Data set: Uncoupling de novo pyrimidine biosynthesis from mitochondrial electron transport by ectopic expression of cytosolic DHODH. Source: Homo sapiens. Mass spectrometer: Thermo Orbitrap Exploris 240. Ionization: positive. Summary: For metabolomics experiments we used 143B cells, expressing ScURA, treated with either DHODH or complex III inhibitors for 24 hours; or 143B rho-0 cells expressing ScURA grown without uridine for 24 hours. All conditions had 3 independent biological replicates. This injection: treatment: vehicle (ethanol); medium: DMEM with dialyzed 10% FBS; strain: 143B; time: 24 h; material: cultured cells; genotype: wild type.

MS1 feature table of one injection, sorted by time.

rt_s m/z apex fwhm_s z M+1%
943 282.910 6.8e4 41 - -
944 318.829 7.2e4 27 - -
945 171.113 1.1e6 61 - -
945 364.855 1.0e5 32 - -
946 280.873 5.4e5 35 - -
946 584.784 7.2e4 25 - -
947 296.847 1.0e5 27 - -
948 484.827 1.9e5 30 - -
948 123.055 1.0e5 337 - -
948 274.865 7.7e4 30 - -
949 258.891 5.1e5 40 - -
950 264.899 1.0e6 63 - -
950 478.819 2.3e5 30 - -
950 562.802 8.4e4 28 - -
951 462.845 4.5e5 35 - -
951 546.828 1.5e5 27 - -
951 676.766 8.4e4 22 - -
952 682.774 1.1e5 24 - -
954 171.113 1.2e6 9 - -
954 194.085 9.2e5 29 - -
956 456.837 2.6e5 32 - -
956 660.792 1.5e5 31 - -
957 236.909 4.6e5 44 - -
957 654.784 9.0e4 27 - -
958 440.863 6.1e5 40 - -
958 632.802 1.1e5 29 - -
959 616.827 2.6e5 38 - -
960 638.810 1.8e5 37 - -
961 202.925 6.8e4 67 - -
962 434.855 2.9e5 38 - -
962 412.873 2.6e5 38 - -
962 214.927 1.5e5 62 - -
962 217.107 8.4e4 73 - -
964 418.881 8.0e5 59 - -
964 75.100 1.8e5 158 - -
964 792.793 9.3e4 49 - -
964 176.967 6.8e4 16 - -
965 814.774 7.7e4 29 - -
966 610.820 1.1e5 30 - -
967 156.077 1.1e5 53 - -
968 274.910 2.5e5 4 - -
969 168.946 3.9e5 4 - -
969 62.982 3.1e5 4 - -
969 240.144 1.2e5 8 - -
971 396.899 1.1e6 104 - -
973 106.086 7.4e4 175 - -
973 240.144 1.1e5 8 - -
974 390.891 1.0e5 58 - -
976 594.845 3.8e5 87 - -
977 588.838 1.1e5 37 - -
978 177.975 8.9e4 98 - -
979 280.914 9.4e4 130 - -
980 572.863 5.8e5 86 - -
982 240.143 1.1e5 8 - -
984 770.811 1.3e5 82 - -
984 420.857 1.3e5 100 - -
985 286.881 3.8e5 4 - -
985 168.946 2.5e5 5 - -
985 194.118 2.0e5 231 - -
988 107.070 9.0e4 201 - -
989 240.144 1.3e5 8 - -
992 239.967 9.4e4 57 - -
995 212.099 1.4e5 4 - -
995 283.263 6.9e4 186 - -
995 212.103 6.8e4 10 - -
996 190.107 4.6e5 178 1 10
996 748.828 2.2e5 67 - -
996 572.851 8.3e4 65 - -
997 193.998 1.1e6 107 - -
999 178.975 1.0e5 96 - -
999 574.839 1.0e5 62 - -
999 552.857 1.0e5 39 - -
999 212.089 7.7e4 33 - -
1000 396.887 1.4e5 75 - -
1002 214.091 5.1e5 97 - -
1002 257.978 1.7e5 90 - -
1002 259.966 1.2e5 61 - -
1002 213.095 8.4e4 70 - -
1002 286.213 7.9e4 112 - -
1003 353.939 9.0e4 54 - -
1004 240.144 1.3e5 15 - -
1004 150.112 1.1e5 217 - -
1005 430.837 1.0e5 82 - -
1006 212.101 8.3e4 52 - -
1007 158.961 1.3e5 94 - -
1007 273.917 8.5e4 61 - -
1007 596.821 7.6e4 71 - -
1007 588.827 6.9e4 62 - -
1008 280.994 1.6e5 91 - -
1008 257.153 1.1e5 75 - -
1008 354.940 8.9e4 66 - -
1008 408.855 8.9e4 65 - -
1008 212.089 8.7e4 27 - -
1008 176.966 7.1e4 36 - -
1009 726.846 2.2e5 57 - -
1009 176.974 1.7e5 5 - -
1009 240.144 1.4e5 12 - -
1009 704.863 1.3e5 49 - -
1009 374.905 8.5e4 68 - -
1009 253.216 7.5e4 216 - -
